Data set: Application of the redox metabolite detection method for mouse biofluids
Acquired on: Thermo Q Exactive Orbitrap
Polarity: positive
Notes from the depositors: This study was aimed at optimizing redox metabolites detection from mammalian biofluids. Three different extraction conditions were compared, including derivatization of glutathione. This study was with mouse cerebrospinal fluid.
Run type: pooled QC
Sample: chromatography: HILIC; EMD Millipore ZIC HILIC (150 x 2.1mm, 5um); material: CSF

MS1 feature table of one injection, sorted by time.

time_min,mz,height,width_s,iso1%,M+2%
0.12,644.509,2.9e4,21,-,-
0.14,120.089,4.2e4,8,-,-
0.17,891.819,3.4e4,20,-,-
0.17,139.086,3.2e4,12,-,-
0.22,251.070,3.3e4,29,-,-
0.22,305.171,2.8e4,18,-,-
0.22,111.055,2.7e4,17,-,-
0.29,74.166,4.0e4,12,-,-
0.29,139.075,3.0e4,48,-,-
0.29,172.097,2.8e4,29,-,-
0.29,588.446,2.6e4,9,-,-
0.32,173.119,3.0e4,27,-,-
0.32,138.055,2.9e4,15,-,-
0.32,112.076,2.8e4,33,-,-
0.34,487.392,3.9e4,21,-,-
0.34,220.177,3.3e4,89,-,-
0.34,123.080,3.0e4,11,-,-
0.34,449.293,2.9e4,12,-,-
0.34,116.070,2.7e4,15,-,-
0.37,392.168,3.4e4,29,-,-
0.37,118.065,3.0e4,14,-,-
0.39,540.447,3.6e4,21,-,-
0.39,168.123,3.3e4,24,-,-
0.39,124.039,3.2e4,63,-,-
0.39,665.465,2.8e4,8,-,-
0.39,150.128,2.3e4,23,-,-
0.42,206.067,4.0e4,106,-,-
0.42,400.254,3.7e4,15,-,-
0.42,159.157,3.7e4,65,-,-
0.42,109.076,3.5e4,14,-,-
0.42,279.180,3.0e4,9,-,-
0.42,604.441,2.6e4,20,-,-
0.42,195.185,2.6e4,33,-,-
0.42,74.085,2.5e4,14,-,-
0.44,74.107,2.5e4,24,-,-
0.47,317.149,3.4e4,92,-,-
0.47,74.060,2.9e4,14,-,-
0.47,179.043,2.7e4,11,-,-
0.49,132.110,2.2e4,27,-,-
0.52,164.107,1.9e4,9,-,-
0.54,898.781,3.2e4,57,-,-
0.57,612.181,3.8e4,20,-,-
0.59,149.013,6.3e4,81,-,-
0.59,74.104,6.1e4,26,-,-
0.59,346.310,3.8e4,90,-,-
0.59,198.001,2.7e4,24,-,-
0.59,294.264,2.1e4,9,-,-
0.62,250.891,2.9e4,20,-,-
0.62,111.055,2.9e4,11,-,-
0.62,685.615,2.7e4,38,-,-
0.62,185.153,2.5e4,14,-,-
0.62,127.112,2.3e4,15,-,-
0.64,177.055,3.9e4,47,-,-
0.64,151.012,3.5e4,51,-,-
0.64,118.065,2.1e4,11,-,-
0.67,221.074,2.2e4,17,-,-
0.69,366.321,2.8e4,18,-,-
0.69,360.311,2.6e4,15,-,-
0.69,369.351,2.3e4,12,-,-
0.69,138.055,2.1e4,11,-,-
0.72,278.247,3.0e4,8,-,-
0.72,88.021,2.7e4,9,-,-
0.72,150.128,2.5e4,21,-,-
0.74,80.049,3.9e4,27,-,-
0.74,140.118,3.1e4,11,-,-
0.74,392.373,2.0e4,6,-,-
0.77,190.050,3.8e4,115,-,-
0.77,128.143,3.0e4,26,-,-
0.77,337.143,2.9e4,42,-,-
0.77,436.399,2.7e4,20,-,-
0.77,811.756,2.7e4,26,-,-
0.79,376.059,2.3e4,11,-,-
0.79,389.396,2.1e4,11,-,-
0.82,510.436,3.0e4,35,-,-
0.82,769.708,2.9e4,36,-,-
0.82,710.628,2.9e4,15,-,-
0.82,410.186,2.6e4,18,-,-
0.84,225.196,3.2e4,112,-,-
0.84,738.659,2.9e4,38,-,-
0.84,131.118,2.6e4,12,-,-
0.84,123.080,2.4e4,26,-,-
0.84,183.102,2.2e4,20,-,-
0.87,892.829,4.0e4,69,-,-
0.87,118.068,2.8e4,65,-,-
0.87,185.117,2.7e4,27,-,-
0.89,112.076,2.9e4,41,-,-
0.89,159.100,2.8e4,9,-,-
0.92,168.123,4.0e4,78,-,-
0.92,444.308,3.9e4,66,-,-
0.92,461.272,3.0e4,23,-,-
0.92,130.154,2.8e4,36,-,-
0.92,217.107,2.6e4,14,-,-
0.94,304.899,2.9e4,27,-,-
0.94,109.101,2.3e4,11,-,-
0.97,809.740,4.6e4,87,-,-
0.97,241.154,2.8e4,32,-,-
0.97,448.351,2.5e4,14,-,-
0.99,127.075,3.3e4,47,-,-
0.99,866.812,3.1e4,68,-,-
0.99,193.122,3.0e4,44,-,-
0.99,305.171,2.7e4,18,-,-
0.99,289.273,2.5e4,33,-,-
0.99,332.005,2.1e4,8,-,-
1.02,148.060,2.6e4,74,-,-
1.02,139.018,2.5e4,12,-,-
1.02,127.112,2.4e4,11,-,-
1.02,612.181,2.4e4,11,-,-
1.02,860.767,2.1e4,12,-,-
1.04,74.080,7.4e4,14,-,-
1.04,752.513,3.5e4,84,-,-
1.04,713.646,3.1e4,29,-,-
1.07,926.813,3.1e4,63,-,-
1.07,197.154,3.0e4,23,-,-
1.07,445.331,2.4e4,18,-,-
1.09,235.180,2.8e4,26,-,-
1.09,280.162,2.3e4,18,-,-
1.12,211.169,3.6e4,29,-,-
1.12,682.596,3.5e4,89,-,-
1.12,322.910,2.9e4,66,-,-
1.12,685.202,2.7e4,12,-,-
1.12,87.044,2.5e4,9,-,-
1.15,285.200,3.6e4,89,-,-
1.15,710.628,2.8e4,29,-,-
1.15,127.087,2.8e4,36,-,-
1.15,142.086,2.7e4,30,-,-
1.15,146.173,2.7e4,26,-,-
1.15,417.040,2.4e4,15,-,-
1.17,138.055,2.3e4,12,-,-
1.17,256.175,1.8e4,17,-,-
1.20,853.801,3.9e4,108,-,-
1.20,161.165,2.5e4,15,-,-
1.22,658.509,2.9e4,26,-,-
1.22,172.097,2.8e4,8,-,-
1.22,235.154,2.7e4,14,-,-
1.22,332.999,2.2e4,41,-,-
1.27,150.112,3.7e4,112,-,-
1.27,126.103,2.0e4,14,-,-
1.30,408.272,5.2e4,95,-,-
1.30,410.186,2.9e4,39,-,-
1.30,333.299,2.8e4,44,-,-
1.30,461.272,2.6e4,11,-,-
1.32,411.179,2.9e4,83,-,-
1.32,464.144,2.7e4,20,-,-
1.32,91.054,2.7e4,38,-,-
1.32,157.122,2.4e4,32,-,-
1.32,136.076,2.2e4,11,-,-
1.35,574.494,3.7e4,72,-,-
1.35,811.755,2.8e4,18,-,-
1.35,319.284,2.7e4,14,-,-
1.35,927.817,2.5e4,11,-,-
1.35,360.310,2.3e4,12,-,-
1.35,535.264,2.3e4,17,-,-
1.35,221.074,2.1e4,15,-,-
1.37,759.220,3.7e4,18,-,-
1.37,79.021,3.3e4,60,-,-
1.37,332.005,2.5e4,9,-,-
1.40,241.154,3.3e4,45,-,-
1.40,540.446,2.6e4,36,-,-
1.40,122.060,2.5e4,54,-,-
1.40,405.299,2.0e4,11,-,-
1.42,337.143,2.6e4,17,-,-
1.42,392.373,2.3e4,20,-,-
1.45,337.296,3.7e4,81,-,-
1.45,183.102,2.4e4,18,-,-
1.45,177.112,2.4e4,17,-,-
1.45,120.089,2.2e4,15,-,-
1.47,132.110,2.9e4,50,-,-
1.47,314.147,2.4e4,14,-,-
1.50,164.067,3.9e4,83,-,-
1.50,74.103,3.5e4,35,-,-
1.50,839.785,3.3e4,74,-,-
1.50,287.221,2.9e4,45,-,-
1.50,127.112,2.6e4,30,-,-
1.50,760.219,2.0e4,15,-,-
1.52,289.273,3.1e4,44,-,-
1.52,174.112,2.3e4,14,-,-
1.52,153.127,2.2e4,17,-,-
1.52,111.055,1.9e4,9,-,-
1.55,339.311,8.3e4,81,-,-
1.55,240.142,3.8e4,33,-,-
1.55,275.258,2.9e4,51,-,-
1.55,304.899,2.5e4,17,-,-
1.55,158.190,2.5e4,17,-,-
1.55,445.332,2.5e4,20,-,-
1.55,109.101,2.5e4,29,-,-
1.55,131.085,2.0e4,12,-,-
1.57,380.241,3.3e4,62,-,-
1.57,151.012,2.9e4,18,-,-
1.60,205.137,2.7e4,72,-,-
1.60,278.247,2.4e4,24,-,-
1.60,197.154,2.4e4,24,-,-
1.62,173.119,3.4e4,81,-,-
1.62,128.071,2.8e4,18,-,-
1.62,404.235,2.7e4,21,-,-
1.62,369.351,2.7e4,32,-,-
1.62,79.021,2.2e4,15,-,-
1.62,278.269,2.2e4,14,-,-
1.65,657.584,3.6e4,20,-,-
1.65,296.243,3.4e4,62,-,-
1.65,780.705,3.3e4,56,-,-
1.65,769.708,2.9e4,11,-,-
1.65,480.233,2.4e4,26,-,-
1.65,126.091,2.1e4,30,-,-
1.65,358.980,2.1e4,6,-,-
1.67,654.565,3.8e4,35,-,-
1.67,450.369,3.0e4,12,-,-
1.67,811.755,2.8e4,9,-,-
1.67,517.389,2.7e4,20,-,-
1.67,136.076,2.5e4,18,-,-
1.67,436.399,2.1e4,23,-,-
1.67,305.171,1.9e4,20,-,-
1.70,626.534,3.3e4,17,-,-
1.70,806.721,2.7e4,23,-,-
1.70,213.232,2.6e4,29,-,-
1.70,112.076,2.2e4,9,-,-
1.72,142.086,2.7e4,14,-,-
1.72,461.272,2.4e4,17,-,-
1.72,138.055,2.0e4,14,-,-
1.75,444.308,3.7e4,36,-,-
1.75,473.343,2.5e4,12,-,-
1.77,685.615,3.3e4,42,-,-
1.77,139.018,2.9e4,41,-,-
1.77,300.201,2.5e4,9,-,-
1.80,628.193,8.0e4,11,43,-
1.80,702.211,7.4e4,9,53,-
1.80,776.230,5.2e4,8,72,-
1.80,930.424,3.2e4,6,-,-
1.80,835.756,2.9e4,84,-,-
1.80,183.101,2.7e4,6,-,-
1.82,554.175,6.3e4,11,-,-
1.82,364.136,2.9e4,89,-,-
1.85,371.101,9.0e4,12,-,-
1.85,223.063,6.2e4,20,-,-
1.85,335.010,5.2e4,8,-,-
1.85,297.082,3.6e4,11,-,-
1.85,850.248,3.5e4,9,-,-
1.85,157.122,2.7e4,8,-,-
1.87,431.384,1.1e5,38,23,-
1.87,508.967,6.1e4,11,-,-
1.87,419.104,5.8e4,6,-,-
1.87,445.119,5.1e4,23,-,-
1.87,612.181,4.6e4,32,-,-
1.87,484.948,4.2e4,11,-,-
1.87,417.376,2.8e4,14,-,-
1.87,172.141,2.1e4,26,-,-
1.90,758.219,5.0e4,32,68,-
1.90,413.340,4.5e4,9,-,-
1.90,308.279,4.1e4,51,-,-
1.90,686.200,3.6e4,26,-,-
1.90,74.060,3.3e4,57,-,-
1.90,389.111,3.1e4,8,-,-
1.92,465.343,1.0e5,9,-,-
1.92,505.411,1.0e5,11,39,-
1.92,432.977,8.5e4,8,-,-
1.92,684.201,7.8e4,18,-,-
1.92,425.010,5.8e4,8,-,-
1.92,479.322,5.6e4,6,-,-
1.92,462.966,4.8e4,8,-,-
1.92,407.000,3.9e4,6,-,-
1.92,710.628,3.7e4,21,-,-
1.92,478.964,3.2e4,6,-,-
1.92,127.075,2.6e4,38,-,-
1.95,456.052,6.1e4,11,-,-
1.95,243.122,5.7e4,11,-,-
1.95,878.961,5.4e4,6,-,-
1.95,288.180,5.3e4,11,-,-
1.95,260.149,4.7e4,11,-,-
1.95,299.161,4.0e4,8,-,-
1.95,400.305,3.8e4,104,-,-
1.95,193.122,3.4e4,24,-,-
1.95,449.176,2.9e4,9,-,-
1.95,191.128,2.3e4,50,-,-
1.97,365.062,4.7e4,8,-,-
1.97,549.977,4.4e4,8,-,-
1.97,356.242,3.3e4,8,-,-
1.97,332.999,3.2e4,12,-,-
1.97,360.238,2.6e4,8,-,-
1.97,319.284,2.5e4,8,-,-
2.00,421.144,4.9e4,11,-,-
2.00,510.311,2.7e4,18,-,-
2.02,348.201,5.3e4,14,-,-
2.02,139.112,4.3e4,172,-,-
2.02,880.826,4.3e4,113,-,-
2.02,358.201,3.9e4,115,-,-
2.02,376.233,3.7e4,15,-,-
2.02,177.055,3.7e4,44,-,-
2.02,294.263,3.1e4,12,-,-
2.02,122.060,2.2e4,8,-,-
2.05,309.226,5.1e4,54,-,-
2.05,249.206,4.1e4,11,-,-
2.05,621.438,4.0e4,11,-,-
2.05,181.122,3.1e4,15,-,-
2.08,308.206,4.2e4,6,-,-
2.10,221.138,3.3e4,6,-,-
2.15,165.028,6.2e4,16,-,-
2.15,149.060,5.9e4,12,-,-
2.15,198.039,5.5e4,9,-,-
2.15,141.091,4.5e4,25,-,-
2.17,488.358,1.2e5,338,-,-
2.17,252.078,1.0e5,10,-,-
2.17,220.133,9.4e4,16,-,-
2.17,293.133,7.9e4,9,-,-
2.17,200.164,7.8e4,32,-,-
2.17,168.039,7.7e4,16,-,-
2.17,240.193,6.8e4,13,-,-
2.17,211.169,5.6e4,29,-,-
2.17,795.723,4.9e4,9,-,-
2.17,296.242,4.3e4,15,-,-
2.17,99.055,4.1e4,89,-,-
2.20,151.031,1.2e5,13,-,-
2.20,116.062,1.1e5,7,-,-
2.20,152.026,9.5e4,16,-,-
2.20,216.195,8.9e4,9,-,-
2.20,664.461,8.8e4,38,-,-
2.20,520.331,8.7e4,10,-,-
2.20,165.046,8.5e4,16,-,-
2.20,250.118,7.9e4,13,-,-
2.20,128.062,7.7e4,13,-,-
2.20,141.010,6.6e4,16,-,-
2.20,237.092,6.4e4,9,-,-
2.20,149.071,6.0e4,7,-,-
2.20,197.153,5.9e4,16,-,-
2.20,244.932,5.3e4,19,-,-
2.20,214.253,5.0e4,33,-,-
2.20,193.159,4.9e4,24,-,-
2.20,588.445,4.8e4,21,-,-
2.20,496.420,4.6e4,15,-,-
2.20,444.308,4.6e4,24,-,-
2.20,74.068,4.2e4,181,-,-
2.20,135.080,4.0e4,118,-,-
2.20,91.770,3.2e4,6,-,-
2.22,144.927,9.5e4,21,-,-
2.22,374.062,8.2e4,83,-,-
2.22,415.211,7.7e4,22,-,-
2.22,348.064,6.5e4,9,-,-
2.22,186.149,6.0e4,19,-,-
2.22,234.918,5.8e4,10,-,-
2.22,123.080,4.9e4,30,-,-
2.22,102.055,4.8e4,6,-,-
2.22,657.583,4.1e4,16,-,-
2.25,224.065,8.1e4,12,-,-
2.25,129.070,6.9e4,10,-,-
2.25,183.101,5.5e4,24,-,-
2.25,167.007,4.6e4,9,-,-
2.25,449.293,4.0e4,17,-,-
2.27,128.016,8.2e4,13,-,-
2.27,236.084,6.8e4,16,-,-
2.27,122.096,6.1e4,19,-,-
2.27,305.303,3.7e4,69,-,-
2.30,191.043,5.1e4,18,-,-
2.30,252.097,4.4e4,12,-,-
2.32,354.139,1.0e5,9,-,-
2.32,372.258,9.6e4,11,-,-
2.32,225.081,7.6e4,13,-,-
2.32,256.081,5.6e4,6,-,-
2.32,621.438,3.5e4,15,-,-
2.35,172.133,1.1e5,48,-,-
2.35,162.076,1.1e5,15,-,-
2.35,253.100,8.7e4,8,-,-
2.35,275.232,6.1e4,6,-,-
2.35,208.070,4.8e4,11,-,-
2.35,322.258,4.8e4,78,-,-
2.35,280.175,4.0e4,9,-,-
2.35,79.021,3.4e4,23,-,-
2.35,74.060,3.1e4,11,-,-
2.35,510.310,2.9e4,9,-,-
2.37,198.039,6.0e4,8,-,-
2.40,253.179,3.6e4,26,-,-
2.40,192.087,3.4e4,15,-,-
2.42,325.970,1.1e5,6,-,-
2.42,366.075,7.6e4,6,-,-
2.42,222.031,6.3e4,6,-,-
2.42,245.954,5.9e4,6,-,-
2.42,158.117,5.3e4,9,-,-
2.42,232.081,4.5e4,9,-,-
2.45,199.108,9.6e4,6,-,-
2.45,299.033,9.1e4,8,-,-
2.45,305.050,7.9e4,6,-,-
2.45,151.086,7.5e4,8,-,-
2.45,274.092,6.2e4,9,-,-
2.45,380.336,5.7e4,17,-,-
2.45,225.049,5.6e4,18,-,-
2.45,309.253,5.1e4,14,-,-
2.45,400.243,5.1e4,9,-,-
2.45,267.107,5.0e4,6,-,-
2.45,561.959,4.8e4,6,-,-
2.45,400.305,4.6e4,81,-,-
2.45,125.096,3.3e4,14,-,-
2.45,242.084,3.3e4,12,-,-
2.47,203.055,1.1e5,8,-,-
2.47,133.076,8.2e4,6,-,-
2.47,287.232,7.7e4,8,-,-
2.47,167.107,4.8e4,89,-,-
2.47,213.087,3.8e4,14,-,-
2.47,143.107,3.4e4,36,-,-
2.47,190.050,3.2e4,17,-,-
2.50,185.092,1.2e5,36,-,-
2.50,529.001,6.8e4,14,-,-
2.50,137.071,3.5e4,11,-,-
2.53,128.953,1.1e5,35,-,-
